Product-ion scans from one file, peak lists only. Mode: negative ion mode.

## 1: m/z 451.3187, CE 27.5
# Strong [above 15% of base peak]
59.0139,83.0504,391.2974
# Weak [below 15%]
81.0347

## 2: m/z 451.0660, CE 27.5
# Strong [above 15% of base peak]
96.9601,191.0563
# Weak [below 15%]
85.0295,353.0883

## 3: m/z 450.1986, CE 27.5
# Strong [above 15% of base peak]
61.9884
# Weak [below 15%]
59.0139,191.0565,390.2099

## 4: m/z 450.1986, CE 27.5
# Strong [above 15% of base peak]
61.9884
# Weak [below 15%]
59.0140

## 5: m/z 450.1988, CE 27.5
# Strong [above 15% of base peak]
61.9884
# Weak [below 15%]
59.0139

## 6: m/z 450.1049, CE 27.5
# Strong [above 15% of base peak]
61.9883

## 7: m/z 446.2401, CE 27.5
# Strong [above 15% of base peak]
61.9883
# Weak [below 15%]
78.9590,149.0012

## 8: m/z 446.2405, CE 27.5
# Strong [above 15% of base peak]
61.9884

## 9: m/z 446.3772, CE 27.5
# Strong [above 15% of base peak]
163.0765,446.3774
# Weak [below 15%]
162.0693,177.0918

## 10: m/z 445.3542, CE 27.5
# Strong [above 15% of base peak]
59.0139

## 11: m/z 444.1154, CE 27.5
# Strong [above 15% of base peak]
61.9884,133.0661

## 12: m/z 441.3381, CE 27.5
# Strong [above 15% of base peak]
441.3383
# Weak [below 15%]
98.1008,99.0127,99.9026,109.1167,337.3216

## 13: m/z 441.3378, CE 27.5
# Strong [above 15% of base peak]
441.3384
# Weak [below 15%]
110.9888,134.1256,149.0987,162.0097

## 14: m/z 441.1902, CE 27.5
# Strong [above 15% of base peak]
441.1917
# Weak [below 15%]
212.0030,223.2072,386.9553,426.4388,437.3152

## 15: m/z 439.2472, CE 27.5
# Strong [above 15% of base peak]
59.0139,61.9885,63.9727,85.0622,305.2525,415.3587

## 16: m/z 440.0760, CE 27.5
# Strong [above 15% of base peak]
138.0198
# Weak [below 15%]
108.0219

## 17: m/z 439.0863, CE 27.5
# Strong [above 15% of base peak]
78.9591,96.9603,96.9698

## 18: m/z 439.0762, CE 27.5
# Strong [above 15% of base peak]
78.9590,96.9602,96.9697

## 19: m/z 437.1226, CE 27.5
# Strong [above 15% of base peak]
95.0141,128.0035,181.8589,239.1756,245.0936,324.8590,430.5049,437.1221

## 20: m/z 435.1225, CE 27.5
# Strong [above 15% of base peak]
59.0110,59.0139,70.9501,92.1083,125.0240,161.8106,162.8391,217.8424,238.8976,399.1158

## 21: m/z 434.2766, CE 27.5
# Strong [above 15% of base peak]
61.9884

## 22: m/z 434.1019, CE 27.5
# Strong [above 15% of base peak]
59.0140,61.9884,100.9607,121.0300,167.9601,214.1087,376.7721

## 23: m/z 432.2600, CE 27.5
# Strong [above 15% of base peak]
61.9884
# Weak [below 15%]
59.0139,78.9590,152.9960

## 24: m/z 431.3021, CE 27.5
# Strong [above 15% of base peak]
59.0139,78.9591,152.9961
# Weak [below 15%]
96.9696

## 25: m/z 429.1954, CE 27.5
# Strong [above 15% of base peak]
115.9208
# Weak [below 15%]
99.9259,100.9336,116.9283,221.0822,429.1957

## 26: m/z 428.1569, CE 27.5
# Strong [above 15% of base peak]
61.9884

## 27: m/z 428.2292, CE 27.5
# Strong [above 15% of base peak]
61.9883

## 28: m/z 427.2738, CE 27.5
# Strong [above 15% of base peak]
59.0139,410.4182,427.2743
# Weak [below 15%]
69.9479

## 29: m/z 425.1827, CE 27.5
# Strong [above 15% of base peak]
59.0139
# Weak [below 15%]
121.0299

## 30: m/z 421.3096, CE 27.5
# Strong [above 15% of base peak]
214.0485,221.9848,255.2333,339.1984

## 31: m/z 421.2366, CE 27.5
# Strong [above 15% of base peak]
163.1131,339.2337

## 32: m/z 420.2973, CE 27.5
# Strong [above 15% of base peak]
61.9884
# Weak [below 15%]
59.0139

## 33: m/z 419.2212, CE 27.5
# Strong [above 15% of base peak]
59.0140,61.9886,105.0401,108.0219,158.8225,367.1350

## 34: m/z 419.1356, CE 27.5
# Strong [above 15% of base peak]
59.0140,93.0346
# Weak [below 15%]
121.0298

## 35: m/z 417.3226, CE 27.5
# Strong [above 15% of base peak]
59.0139

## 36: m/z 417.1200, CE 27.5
# Strong [above 15% of base peak]
121.0296

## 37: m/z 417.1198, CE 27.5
# Strong [above 15% of base peak]
121.0296

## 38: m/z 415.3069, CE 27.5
# Strong [above 15% of base peak]
59.0139

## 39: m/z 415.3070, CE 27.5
# Strong [above 15% of base peak]
59.0140

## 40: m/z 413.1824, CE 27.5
# Strong [above 15% of base peak]
59.0139
# Weak [below 15%]
61.9884,121.0296

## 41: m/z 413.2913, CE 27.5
# Strong [above 15% of base peak]
59.0139

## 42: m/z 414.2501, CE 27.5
# Strong [above 15% of base peak]
59.0139,61.9883
# Weak [below 15%]
60.0172,61.0181

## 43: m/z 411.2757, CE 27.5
# Strong [above 15% of base peak]
59.0139

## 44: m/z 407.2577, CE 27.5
# Strong [above 15% of base peak]
58.0107,59.0139,61.9884,202.1888

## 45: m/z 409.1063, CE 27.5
# Strong [above 15% of base peak]
59.0139,67.4367,76.9535,77.7575,92.1017,115.7816,118.7926,162.6369
# Weak [below 15%]
58.1858

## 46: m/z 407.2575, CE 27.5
# Strong [above 15% of base peak]
59.0140,68.9957,112.9858,270.1297
# Weak [below 15%]
52.0592,61.9884,72.0043,245.7491

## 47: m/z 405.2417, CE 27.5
# Strong [above 15% of base peak]
59.0140,61.9884,64.9793,75.9089

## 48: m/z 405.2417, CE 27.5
# Strong [above 15% of base peak]
59.0140,61.9884,64.9793,75.9089

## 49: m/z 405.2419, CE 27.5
# Strong [above 15% of base peak]
55.0542,59.0138,61.9884,85.1078,121.0298,168.1044

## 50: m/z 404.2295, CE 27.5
# Strong [above 15% of base peak]
61.9884

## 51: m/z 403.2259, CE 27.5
# Strong [above 15% of base peak]
59.0138,61.9883,123.9877,126.1355,129.0346,243.2744,270.2894

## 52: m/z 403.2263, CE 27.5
# Strong [above 15% of base peak]
59.0141
# Weak [below 15%]
52.8835,59.8727,100.4367,234.0746

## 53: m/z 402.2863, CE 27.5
# Strong [above 15% of base peak]
61.9884

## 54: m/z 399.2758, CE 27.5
# Strong [above 15% of base peak]
59.0140,61.9884,234.9767

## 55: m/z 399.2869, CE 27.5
# Strong [above 15% of base peak]
61.9884

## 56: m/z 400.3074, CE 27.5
# Strong [above 15% of base peak]
59.0139,86.0811,101.0909,201.8511,271.0120,290.2531

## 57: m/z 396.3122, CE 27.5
# Strong [above 15% of base peak]
59.0139

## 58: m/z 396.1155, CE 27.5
# Strong [above 15% of base peak]
61.9884
# Weak [below 15%]
59.0139,96.9602

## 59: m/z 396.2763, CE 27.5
# Strong [above 15% of base peak]
59.0139,232.9754
# Weak [below 15%]
59.9212,68.9621,92.1023,141.0175,157.8710,183.1610,299.0974

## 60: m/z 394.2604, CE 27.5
# Strong [above 15% of base peak]
55.7855,61.9884,88.2400,152.1678,276.3737
# Weak [below 15%]
86.5386

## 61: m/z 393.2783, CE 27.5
# Strong [above 15% of base peak]
59.0140,92.1014,337.8142,354.9773

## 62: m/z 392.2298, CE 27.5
# Strong [above 15% of base peak]
61.9884

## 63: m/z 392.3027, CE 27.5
# Strong [above 15% of base peak]
59.0139
# Weak [below 15%]
61.9885

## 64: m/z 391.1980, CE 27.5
# Strong [above 15% of base peak]
59.0139,88.9881
# Weak [below 15%]
60.9932,121.0295

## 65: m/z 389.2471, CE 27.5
# Strong [above 15% of base peak]
59.0140
# Weak [below 15%]
54.4446,70.6718,72.2260,74.7018,83.2616,85.5548,87.7387,104.4345,111.5534,324.4117

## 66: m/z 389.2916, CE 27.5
# Strong [above 15% of base peak]
59.0139

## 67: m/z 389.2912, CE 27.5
# Strong [above 15% of base peak]
59.0139

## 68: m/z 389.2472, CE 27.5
# Strong [above 15% of base peak]
59.0140,61.9886,94.0332,191.0572,213.8534,333.6827

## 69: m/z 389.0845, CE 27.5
# Strong [above 15% of base peak]
61.9884

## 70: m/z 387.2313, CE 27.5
# Strong [above 15% of base peak]
50.0626,54.9572,56.9821,59.0140,109.0296,151.0398,175.0397,232.8027,250.0725,348.9518

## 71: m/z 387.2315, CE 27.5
# Strong [above 15% of base peak]
54.6681,54.8312,59.0140,68.3161,104.6842,159.5919,167.7181,175.8569,200.3514,350.4521

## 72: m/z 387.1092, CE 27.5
# Strong [above 15% of base peak]
121.0296
# Weak [below 15%]
61.9885

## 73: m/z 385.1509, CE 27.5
# Strong [above 15% of base peak]
59.0139

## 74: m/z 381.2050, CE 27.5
# Strong [above 15% of base peak]
299.2021,381.2053
# Weak [below 15%]
59.0139

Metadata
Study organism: Prunus persica
Acquired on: Q Exactive
Data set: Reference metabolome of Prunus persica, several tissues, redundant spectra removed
